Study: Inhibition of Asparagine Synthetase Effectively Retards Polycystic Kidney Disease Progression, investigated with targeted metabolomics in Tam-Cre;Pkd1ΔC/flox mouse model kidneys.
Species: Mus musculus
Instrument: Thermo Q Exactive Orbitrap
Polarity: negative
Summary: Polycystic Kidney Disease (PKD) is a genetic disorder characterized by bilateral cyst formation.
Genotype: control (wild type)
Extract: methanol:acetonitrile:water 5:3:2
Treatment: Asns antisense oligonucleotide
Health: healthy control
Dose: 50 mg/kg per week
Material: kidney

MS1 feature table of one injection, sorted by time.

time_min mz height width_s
2.04 601.363 1.0e5 1
2.04 345.192 7.3e4 13
2.04 820.599 6.4e4 4
2.04 84.621 5.8e4 10
2.04 775.548 5.5e4 4
2.04 359.120 5.4e4 4
2.05 382.242 5.9e5 2
2.05 830.592 4.8e5 14
2.05 580.362 4.7e5 1
2.05 812.535 3.0e5 10
2.05 333.247 2.9e5 1
2.05 197.061 2.5e5 1
2.05 842.583 1.9e5 14
2.05 277.145 1.5e5 1
2.05 297.047 1.5e5 2
2.05 571.313 1.4e5 2
2.05 444.142 9.7e4 8
2.05 482.254 7.7e4 3
2.05 393.228 7.3e4 1
2.05 73.030 6.4e4 4
2.05 359.207 5.9e4 4
2.05 826.561 4.7e5 14
2.05 255.079 2.3e5 1
2.05 867.595 2.0e5 14
2.05 365.236 1.3e5 2
2.05 439.274 1.3e5 1
2.05 155.071 8.4e4 5
2.05 891.595 6.4e4 17
2.05 297.244 6.0e4 2
2.06 387.287 3.2e5 2
2.06 476.273 1.3e5 2
2.06 875.600 8.7e4 18
2.06 287.223 6.6e4 6
2.06 297.207 6.5e4 3
2.06 229.181 3.7e5 2
2.06 215.165 3.4e5 2
2.06 379.234 2.8e5 2
2.06 215.051 2.6e5 2
2.06 239.165 2.2e5 2
2.06 806.498 1.6e5 13
2.06 409.262 1.4e5 1
2.06 437.267 1.1e5 2
2.06 90.059 7.0e4 11
2.06 165.041 5.4e4 2
2.06 331.176 5.4e4 5
2.06 462.257 2.0e5 1
2.06 662.367 1.4e5 1
2.06 838.560 1.4e5 14
2.06 97.328 1.1e5 2
2.06 229.145 9.6e4 6
2.06 251.114 7.3e4 9
2.06 419.229 5.7e4 4
2.07 213.150 4.1e5 5
2.07 612.261 2.9e5 2
2.07 430.263 2.6e5 1
2.07 434.294 2.5e5 1
2.07 783.501 2.1e5 11
2.07 180.957 1.2e5 11
2.07 349.242 9.3e4 1
2.07 557.321 9.0e4 1
2.07 391.252 8.5e4 1
2.07 315.218 8.5e4 2
2.07 319.177 6.7e4 6
2.07 147.947 6.2e4 5
2.07 182.955 6.0e4 10
2.07 167.061 5.8e4 1
2.07 293.176 5.4e5 2
2.07 473.403 4.3e5 2
2.07 299.186 3.4e5 2
2.07 530.302 2.5e5 2
2.07 480.310 2.5e5 3
2.07 449.312 1.7e5 2
2.07 227.202 9.4e4 10
2.07 641.091 9.1e4 18
2.07 251.165 9.0e4 4
2.07 532.299 6.1e4 2
2.08 271.192 2.7e5 2
2.08 166.051 1.3e5 2
2.08 193.087 1.1e5 2
2.08 185.155 6.2e4 11
2.08 585.328 2.4e5 2
2.08 237.150 1.7e5 2
2.08 286.202 1.7e5 2
2.08 305.176 1.3e5 2
2.08 508.341 1.3e5 4
2.08 585.386 6.8e4 4
2.09 786.508 2.9e5 13
2.09 558.334 1.8e5 3
2.09 226.181 1.6e5 1
2.09 97.328 1.4e5 2
2.09 341.270 1.4e5 1
2.09 481.301 6.7e4 2
2.09 285.065 5.4e4 1
2.09 224.028 4.9e5 1
2.09 106.041 2.9e5 2
2.09 357.228 1.8e5 3
2.09 403.252 1.5e5 14
2.09 361.010 6.1e4 8
2.10 358.242 5.7e5 1
2.10 357.123 5.6e5 11
